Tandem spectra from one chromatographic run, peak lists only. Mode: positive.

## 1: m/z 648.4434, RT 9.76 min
strong (>30%): 648.4427
medium (5-30%): 117.0923 337.1048 645.5028 646.4525
weak (<5%): 81.0326 101.0702 115.0752 186.1234 215.1455 244.1658 248.1634 267.1769 286.8626 325.2158 338.1123 361.2337 380.2460 389.2470 467.3125 505.3304 545.3467 563.3677 621.4187 646.5163 646.5525 646.7764 646.9385

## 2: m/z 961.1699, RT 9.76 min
strong (>30%): 961.1688
medium (5-30%): 957.6640 958.1830 958.6860 959.1915 959.6485
weak (<5%): 87.0438 117.0900 175.1329 203.1349 310.2065 447.3023 503.3236 505.3470 515.3325 563.3715 564.3732 621.4117 640.4231 737.4976 853.5906 911.6273 956.6967 957.1543 958.0007 958.0858 959.3062 959.4807

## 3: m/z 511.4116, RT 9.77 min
strong (>30%): 511.4118
medium (5-30%): 142.9371 227.1379 254.2451 508.5819 509.4821 509.5847
weak (<5%): 89.0585 145.0955 190.8998 254.2141 255.2650 281.2941 282.2791 283.1848 283.2241 295.0169 308.2614 309.3079 315.1937 327.3225 431.1702 451.3994 465.3813 471.0715 474.2341 474.4605 509.3578

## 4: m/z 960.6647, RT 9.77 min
strong (>30%): 960.6659
medium (5-30%): 87.0441 957.6580 958.1863 958.6893
weak (<5%): 99.0819 117.0899 175.1321 233.1788 273.1858 331.2159 447.2907 505.3234 563.3805 621.4130 679.4676 795.5405 853.5601 936.6462 937.1458 937.6710 938.1438 956.6600 956.7308 957.1584 957.3193 957.9855 958.3381

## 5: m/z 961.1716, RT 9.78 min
strong (>30%): 959.6436 961.1678
medium (5-30%): 117.0905 957.1696 957.6655 958.1886 958.6834 959.1901
weak (<5%): 81.0318 87.0437 99.0802 175.1343 302.2122 487.3254 563.3831 679.4700 681.4634 737.5015 795.5511 853.5739 911.6121 936.6456 937.1342 937.6313 950.1721 957.3123 958.3143 958.4871

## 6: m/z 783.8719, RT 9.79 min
strong (>30%): 783.8759
medium (5-30%): 87.0439 117.0894 175.1322 325.2195 383.2638 496.3358 583.3895 781.5422 781.8854 782.2167
weak (<5%): 157.1218 233.1754 244.1663 247.8325 306.2105 313.2010 363.9103 448.2935 467.3087 525.3455 554.3922 563.3820 679.4616 737.4953 776.5505 781.2155 781.4904

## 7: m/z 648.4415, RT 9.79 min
strong (>30%): 337.1046 648.4420
medium (5-30%): 117.0900 186.1242 233.1782 338.1069 367.2276 645.5080 646.4328
weak (<5%): 81.0301 99.0844 175.1328 215.1449 244.1655 247.8280 302.7229 357.2875 389.2571 438.2912 554.3846 641.4515 645.4517 646.0963 646.9200

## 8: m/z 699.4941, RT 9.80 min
strong (>30%): 416.3160 419.2569 699.4964
medium (5-30%): 76.0368 119.0856 157.1092 185.1336 241.1998 269.1712 287.1779 316.2264 327.2258 341.2794 342.2873 357.2784 401.2294 401.2602 413.2626 414.2686 417.3210 420.2567 469.3478 645.3727 687.9869 696.4824 696.5213 696.9701 697.5367

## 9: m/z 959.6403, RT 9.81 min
strong (>30%): 959.6429
medium (5-30%): 936.6351 937.1486 957.1610 957.6746
weak (<5%): 87.0446 115.0771 117.0925 145.0847 203.1273 233.1745 341.1896 345.2385 389.2533 505.3332 563.3777 621.4171 679.4589 737.4924 795.5378 873.6074 914.6324 937.6390 938.1408 950.1854 955.1566 955.7057 957.9656

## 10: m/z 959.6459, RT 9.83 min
strong (>30%): 959.6436
medium (5-30%): 87.0429 936.6301 937.1349 957.1588 957.6599
weak (<5%): 117.0923 225.9973 255.2304 313.2007 371.2353 503.3171 533.3666 679.4404 689.4500 737.4940 747.5064 873.5917 874.1158 883.1359 914.1499 921.6187 937.6322 937.6874 938.1481 955.6838 956.7473 958.0088

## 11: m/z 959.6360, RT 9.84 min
strong (>30%): 959.6421
medium (5-30%): 936.6432 937.1355 937.6470 938.1364 957.1641 957.6650
weak (<5%): 87.0437 200.0828 229.1426 241.1282 313.2040 357.1900 506.3493 735.4747 763.5018 776.5713 815.6288 856.0901 872.5658 873.5776 907.6342 909.4635 914.6367 955.6719 956.6970 957.3198 957.8119

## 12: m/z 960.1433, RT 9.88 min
strong (>30%): 960.1432
medium (5-30%): 87.0450 936.6364 937.1251 957.1674 957.6642 958.1718
weak (<5%): 99.0811 203.1273 229.1430 261.1667 313.2062 372.2466 591.3588 649.4478 707.4520 794.5054 795.5428 913.6335 937.6340 938.1290 955.6958 956.6837 957.2994 957.5804 958.0276 958.3332 958.5645

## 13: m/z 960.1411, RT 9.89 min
strong (>30%): 960.1409
medium (5-30%): 87.0430 936.6389 937.1343 937.6434 938.1458 957.1605 957.6753 958.1701
weak (<5%): 88.0482 117.0897 137.1075 203.1291 233.1700 330.1045 341.2037 475.2822 592.4146 604.4004 621.4236 679.4554 707.4402 793.4867 795.5312 884.4369 955.7355 958.0145 958.3320

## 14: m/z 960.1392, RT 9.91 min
strong (>30%): 960.1439
medium (5-30%): 87.0442 936.6379 937.1377 937.6463 957.1605 957.6644 958.1750
weak (<5%): 99.0812 157.1259 200.1243 203.1282 233.1731 261.1716 341.1927 357.1880 534.3304 603.4227 643.5006 881.5573 907.6349 913.6229 938.1631 956.6475 957.0838 957.3275 957.9963 958.3763

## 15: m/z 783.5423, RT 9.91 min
strong (>30%): 783.5410
medium (5-30%): 117.0925 467.3076 781.5350 781.6001 781.8879
weak (<5%): 101.0954 175.1320 233.1729 255.2321 273.1875 305.8710 363.9081 409.2653 422.2925 447.2907 468.3187 496.3248 505.3382 525.3511 554.3724 563.3738 612.4113 776.5545 779.6039 780.5136 780.6623 781.6731

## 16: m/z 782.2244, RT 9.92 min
strong (>30%): 117.0912 389.2532 409.2720 438.2908 447.2923 621.4225 679.4644 779.5187 779.5939 780.5842 782.2288
medium (5-30%): 186.1238 255.2337 306.2074 467.8193 495.3298 496.3314 496.8243 505.3402 525.3491 612.4026 641.4370 737.5093 780.6422

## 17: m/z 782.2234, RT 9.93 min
strong (>30%): 255.2341 525.3488 779.5315 779.5909 780.5692 782.2224
medium (5-30%): 87.0443 99.0803 101.0951 115.0796 117.0887 247.8332 380.2375 389.2430 447.2928 467.3161 467.8145 496.3242 554.3757 555.3782 563.3717 621.4135 679.4596 737.5103 780.5090

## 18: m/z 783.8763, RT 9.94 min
strong (>30%): 783.8743
medium (5-30%): 780.5759 781.5889 781.8904 782.2221
weak (<5%): 87.0439 99.0793 101.0973 157.1237 175.1297 255.2314 325.2188 363.9130 409.2666 438.3004 447.2950 467.3034 487.3239 496.3259 505.3374 583.4031 621.4174 679.4644 737.5005 780.5228 780.6555 781.5367 781.6520

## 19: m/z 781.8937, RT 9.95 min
strong (>30%): 99.0802 117.0905 255.2298 467.3087 496.3343 563.3716 621.4117 779.5207 781.8895
medium (5-30%): 87.0442 101.0950 157.1055 175.1335 233.1738 273.7018 313.1997 447.2957 467.8102 505.3352 554.3779 554.8740 670.9650 679.4708 779.4406 779.5835

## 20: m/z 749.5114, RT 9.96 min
strong (>30%): 749.5131
medium (5-30%): 747.4963 747.5571
weak (<5%): 87.0433 99.0416 101.0683 121.0991 131.0344 137.1199 164.9180 189.0436 197.0805 203.1302 208.1394 257.0763 360.1899 376.6844 469.2897 497.3633 563.3614 699.4924 700.4940 701.4864 745.5085 745.5608 746.5309 746.5650 747.6400

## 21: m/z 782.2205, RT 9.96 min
strong (>30%): 255.2343 679.4617 779.5092 779.5814 780.6528 782.2294
medium (5-30%): 87.0449 99.0817 273.1895 286.8615 305.8708 383.2621 389.2493 438.2833 447.2911 496.3292 505.3429 525.3544 525.8543 737.4990 780.5392 780.5682

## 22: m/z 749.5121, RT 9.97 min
strong (>30%): 749.5126
medium (5-30%): 747.4822 747.5527 747.5873
weak (<5%): 85.0660 101.0673 125.0644 139.0724 153.1035 207.1167 316.7140 319.2157 337.0997 391.1056 469.2998 539.3087 559.3176 581.2914 583.4757 669.9150 700.4951 702.5181 745.5098 745.5854 746.5287 746.5988 746.7369 747.8823

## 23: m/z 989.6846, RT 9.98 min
strong (>30%): 989.6848
medium (5-30%): 965.6564 986.1760 986.6865 987.2151 987.7213
weak (<5%): 81.0298 87.0439 175.1339 258.1653 291.2180 447.2894 677.4597 679.4538 737.4984 777.5405 795.5639 853.5811 855.6175 937.1409 937.6564 966.1677 966.6755 967.1403 967.6213 985.7144 986.6268 988.1181

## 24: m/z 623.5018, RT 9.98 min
strong (>30%): 623.5007
medium (5-30%): 87.0391 309.2859 341.2129 620.3666 620.4645 621.3716 621.4253 621.4902
weak (<5%): 80.9501 101.0721 132.9940 143.0837 143.1107 159.0788 163.1127 217.0325 235.1541 291.2257 293.1802 315.1485 317.2146 331.0603 343.2262 414.9972 439.7870 575.8870 610.6159

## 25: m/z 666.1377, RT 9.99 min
strong (>30%): 81.0305 87.0440 117.0922 175.1328 186.1246 233.1805 244.1669 247.8308 267.1902 302.2075 305.8663 371.2471 380.2435 387.2430 389.2560 447.3007 658.4700 663.4734 664.4610 666.1364

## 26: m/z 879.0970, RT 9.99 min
strong (>30%): 876.6222 879.0991
medium (5-30%): 99.0799 157.1223 307.2589 478.3362 855.5768 856.0948 857.1078 874.9355 875.1046 875.4736 875.6043 875.6604 875.9099 876.1165 877.1108 877.1548 877.5524
weak (<5%): 115.0794 157.0932 566.7250 667.4655 815.5659 827.5964 857.0533 857.5645 876.4929

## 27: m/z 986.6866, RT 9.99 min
strong (>30%): 966.1600 986.6846
medium (5-30%): 81.0347 87.0430 117.0936 145.0838 175.1332 204.1274 287.2313 371.2371 622.4330 679.4520 680.4664 801.2375 817.5687 823.5472 902.0953 911.6156 921.7653 937.1305 965.6580 966.6546 967.1736 983.6702 983.7130 984.0239 984.1957 984.6998

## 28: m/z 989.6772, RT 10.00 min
strong (>30%): 989.6801
medium (5-30%): 87.0422 986.1890 986.6931 987.2015 987.7047
weak (<5%): 99.0794 117.0928 157.1267 175.1343 200.1259 203.1319 215.1457 273.1869 291.2141 475.2943 563.3751 737.4973 795.5363 943.1609 951.6508 965.6534 966.1702 966.6671 967.1584 985.7104 987.5518 987.6207

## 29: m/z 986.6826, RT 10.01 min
strong (>30%): 87.0443 965.6573 966.1533 984.2051 986.6869
medium (5-30%): 99.0789 117.0902 175.1342 203.1247 233.1741 261.1731 341.1899 389.2538 447.2961 563.3671 621.4280 677.4589 795.5383 853.5923 901.6157 902.1107 911.6044 966.6699 967.1674 982.5972 983.7383 984.6594 984.7081

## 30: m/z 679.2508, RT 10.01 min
strong (>30%): 337.1059 365.1359 366.1415 677.4110
medium (5-30%): 338.1068 675.4534 675.4990 676.5075 677.1176
weak (<5%): 101.0667 142.9389 255.1113 272.0461 309.2838 339.1024 365.3988 367.1435 385.2657 398.3050 473.3989 567.1399 573.3600 675.9521 676.1957 676.4708 676.7835 677.5110 677.5616

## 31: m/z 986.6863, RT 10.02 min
strong (>30%): 87.0442 986.6910
medium (5-30%): 81.0330 117.0898 157.1233 175.1335 176.1390 203.1267 233.1747 389.2551 399.2400 505.3416 679.4619 796.5471 853.5914 902.0939 942.6502 965.6530 966.1627 966.6602 983.7081 984.2074 984.6996
weak (<5%): 738.4969 937.6331 966.4156 967.1635

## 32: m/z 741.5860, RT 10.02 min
strong (>30%): 741.5823
medium (5-30%): 87.0449 101.0721 255.2332 337.1051 702.5124 738.5135 739.0137 739.5696
weak (<5%): 207.1030 233.2341 370.2521 401.2325 403.2508 411.9016 417.2360 425.2390 429.2639 580.9095 607.5396 634.0247 698.4606 701.4184 701.5004 737.5930 738.4571 738.5737 739.4897

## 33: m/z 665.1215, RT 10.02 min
strong (>30%): 87.0442 117.0906 186.1252 267.1757 302.2091 313.1971 325.2151 661.4448 662.4594 663.4764 665.1208
medium (5-30%): 99.0781 101.0941 175.1335 229.1387 305.8733 306.2079 331.2132 345.2394 371.2468 389.2433 487.3281 622.4163 661.9568

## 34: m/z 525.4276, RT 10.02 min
strong (>30%): 522.5980 523.6023 525.4258
medium (5-30%): 133.9742 142.9368 190.9017 197.0750 288.2060 301.1602 522.4809 522.5159 523.3298 523.5196 523.5577 523.8379
weak (<5%): 206.0137 206.9062 227.1492 228.1417 268.2607 323.1763 333.2520 356.1877 389.9500 467.2573 523.3737

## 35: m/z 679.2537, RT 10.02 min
strong (>30%): 337.1020 365.1357 677.4101
medium (5-30%): 338.1115 339.1136 366.1418 631.4006 675.5154 675.9468 676.4539 676.7763 677.4696 677.5036
weak (<5%): 117.0919 142.9418 215.1338 243.1039 273.1845 301.2285 367.1517 367.2251 369.2390 395.2469 573.3728 661.4359 662.6060 676.9539 677.0994

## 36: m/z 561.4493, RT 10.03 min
strong (>30%): 249.1470 559.3823 559.5101 561.4462
medium (5-30%): 191.1026 262.2633 264.2736 282.2792 282.3163 291.2436 310.3195 347.9510 457.2729 513.3561 515.3203 558.4666 559.1996 559.2755 559.3257 559.8697
weak (<5%): 144.1918 171.1111 269.0473 382.3466 416.2503 480.2729 516.3120 516.9657

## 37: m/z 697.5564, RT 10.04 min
strong (>30%): 697.5580
medium (5-30%): 87.0435 101.0698 117.0901 419.2540 695.4043 695.5333 695.9755
weak (<5%): 135.1175 149.0885 173.0887 176.1402 197.1182 206.0835 229.1430 255.2332 308.3316 327.2231 335.3012 380.1973 387.2437 401.3918 403.2456 413.3000 441.2915 631.4631 694.2214 694.5049

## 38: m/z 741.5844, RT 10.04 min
strong (>30%): 741.5856
medium (5-30%): 229.1434 403.2440 455.3113 737.5044 738.4758 738.5703 739.4681 739.5725 739.7986
weak (<5%): 85.1037 161.1431 201.1738 215.1424 255.2292 283.2694 330.9548 365.1258 403.2098 409.2789 445.4345 453.3070 639.3870 684.4837 686.0037 699.4894 701.5266 738.6454

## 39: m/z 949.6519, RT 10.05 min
strong (>30%): 949.6578
medium (5-30%): 158.1082 197.0780 218.0557 258.1737 297.1737 345.2307 451.2466 457.1603 477.2567 478.2660 479.2717 519.3102 521.4170 545.3295 582.3906 613.3714 753.8323 766.6576 781.6017 784.1970 931.6552 945.6555 946.6156 946.6862 947.6711 947.7413 948.1215

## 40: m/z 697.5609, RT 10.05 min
strong (>30%): 697.5585
medium (5-30%): 87.0458 267.1831 413.2692 680.6260 694.5361 695.4769 695.9586
weak (<5%): 149.1340 173.1534 181.0814 203.0808 248.1669 267.1590 337.1571 371.2492 376.2353 387.2122 403.2519 407.3911 439.2819 634.5423 655.5169 667.4217 675.9736 676.2818 688.4631 694.6780

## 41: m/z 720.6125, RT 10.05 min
strong (>30%): 717.5410 720.6129
medium (5-30%): 101.0701 137.0949 142.9380 145.0848 165.0895 197.1120 247.0755 247.1351 255.1595 259.1269 278.8491 280.1694 293.2059 411.3495 441.3040 465.3364 496.3368 513.3080 519.5849 667.4541 667.7787 668.1482 668.8000 717.4938 717.8721 718.5472

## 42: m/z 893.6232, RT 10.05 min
strong (>30%): 891.6531 893.6276
medium (5-30%): 87.0448 117.0916 131.0849 195.0935 195.8047 273.1904 287.6849 306.2107 503.3260 539.2345 543.0457 596.4675 613.4109 614.4066 643.3166 684.9500 709.5413 725.5764 842.5755 855.8235 864.8231 881.5174 889.6931 890.6512 891.1445 891.5682

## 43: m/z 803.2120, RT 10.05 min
strong (>30%): 800.5535 800.8773 801.2173 803.2178
medium (5-30%): 87.0440 101.0948 117.0952 137.1041 294.2079 345.2326 391.2633 438.2788 595.4095 639.5002 641.9447 735.5610 782.2217 783.8702 784.2099 799.5684 799.6154 799.9103 801.5687 801.6550

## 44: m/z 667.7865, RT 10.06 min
strong (>30%): 667.7897
medium (5-30%): 81.0309 87.0421 186.1233 665.4583 665.8007 666.1392
weak (<5%): 99.0819 117.0900 157.1037 157.1250 215.1469 229.1393 244.1648 247.8321 248.1649 286.8598 305.8744 306.2134 389.2563 409.2704 447.2915 496.3277 619.4000 665.1209 665.5257

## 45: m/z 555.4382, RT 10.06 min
strong (>30%): 555.4401
medium (5-30%): 142.9335 175.1467 215.1053 216.1024 240.1285 243.1371 340.2742 513.2985 552.4600 553.3572 553.4727 553.8577
weak (<5%): 121.0997 143.9787 163.0955 203.1247 219.0135 239.1797 269.2257 271.2815 435.3919 445.4248 460.3778 514.2808 530.3435 552.3940 553.6840

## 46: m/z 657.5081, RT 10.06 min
strong (>30%): 317.1701 654.5314 655.5243 657.5098
medium (5-30%): 81.0294 117.0906 157.1041 175.1330 209.1302 215.1491 233.1624 273.1699 287.1845 318.1576 325.2566 342.7237 345.2006 351.2294 361.2519 372.2593 374.2514 380.2407 438.7899 447.2901 467.8125 505.3202 524.8576 653.5314

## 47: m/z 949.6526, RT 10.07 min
strong (>30%): 949.6601
medium (5-30%): 87.0431 244.1691 272.0993 325.2159 381.1680 383.1836 409.1938 410.2013 477.2812 478.2676 491.2398 507.0842 545.2994 612.9258 613.3572 613.4713 614.3981 667.5191 695.4257 739.4713 779.5539 890.6028 929.5955 931.6409 932.3552 932.6567 947.6251

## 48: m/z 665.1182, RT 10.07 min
strong (>30%): 81.0305 87.0435 115.0734 117.0933 157.1224 186.1275 215.1437 233.1767 267.1744 273.1901 371.2497 467.8173 496.3311 505.3370 554.3745 563.3755 621.4310 660.1332 661.4498 661.5231 662.4718 663.3964 663.4597 663.5446 665.1202
medium (5-30%): 175.1335 651.7767

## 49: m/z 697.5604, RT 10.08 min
strong (>30%): 697.5594
medium (5-30%): 695.5372
weak (<5%): 87.0438 138.1109 189.1340 191.1361 207.1358 241.1954 244.1664 255.2299 261.1732 273.1930 288.0917 320.1936 357.2456 385.2324 387.2031 389.2303 413.3680 456.5490 464.2803 591.8259 595.5004 635.5011 691.8253 694.5234 694.5896 695.4166

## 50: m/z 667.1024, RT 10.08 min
strong (>30%): 667.1065
medium (5-30%): 81.0315 87.0436 117.0899 157.1222 175.1330 229.1424 233.1746 247.8324 267.1796 273.1908 286.8632 305.8713 313.1949 331.2101 389.2566 438.2953 447.2959 467.3148 505.3373 525.3527 621.4182 663.5613 664.4641 665.1133 665.4654 665.5281

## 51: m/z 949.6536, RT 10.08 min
strong (>30%): 409.1995 949.6541
medium (5-30%): 87.0457 88.0475 99.0783 297.1529 301.2149 339.1642 341.1662 477.2600 478.2784 491.2931 505.3380 506.3159 533.3991 545.3319 669.4191 681.4399 807.5204 891.6165 918.6310 931.6384 932.6752 945.6292 945.7708 946.1711 946.6909 947.6608

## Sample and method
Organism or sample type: Homo sapiens
Mass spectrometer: maXis
Sample: material: feces
Study: Danone fermentation study
